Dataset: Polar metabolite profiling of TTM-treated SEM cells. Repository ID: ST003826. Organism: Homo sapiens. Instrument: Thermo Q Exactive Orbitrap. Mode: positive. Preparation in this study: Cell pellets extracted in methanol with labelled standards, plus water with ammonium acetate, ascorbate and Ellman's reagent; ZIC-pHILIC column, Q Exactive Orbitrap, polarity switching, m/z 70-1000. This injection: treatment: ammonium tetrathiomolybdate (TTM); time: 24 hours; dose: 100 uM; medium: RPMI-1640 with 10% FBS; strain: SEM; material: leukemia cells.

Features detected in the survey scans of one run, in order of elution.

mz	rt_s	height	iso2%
190.108	193	4.0e5	-
307.077	193	3.6e5	-
347.145	193	3.1e5	-
126.067	193	2.4e5	-
140.127	193	2.2e5	-
229.082	193	2.1e5	-
157.170	193	1.9e5	-
266.114	193	1.8e5	-
119.061	194	7.6e5	-
545.059	194	3.5e5	-
435.217	194	3.0e5	-
241.119	194	3.0e5	-
489.002	194	2.2e5	-
528.913	194	2.0e5	-
192.066	194	1.5e5	-
327.120	194	1.5e5	-
285.109	195	7.1e5	-
342.135	195	5.4e5	-
376.167	195	5.0e5	-
311.034	195	4.7e5	-
154.074	195	3.6e5	-
169.061	195	3.2e5	-
329.044	195	2.5e5	-
389.026	195	2.3e5	-
168.079	195	2.3e5	-
143.155	195	2.2e5	-
213.124	195	2.1e5	-
229.100	195	2.0e5	-
254.103	195	2.0e5	-
114.111	195	1.7e5	-
161.071	195	1.5e5	-
289.092	196	7.6e5	-
192.082	196	7.6e5	-
367.044	196	7.4e5	-
208.082	196	7.0e5	-
662.023	196	6.7e5	-
286.140	196	2.9e5	-
166.050	196	2.5e5	-
80.050	196	2.0e5	-
222.059	196	1.9e5	-
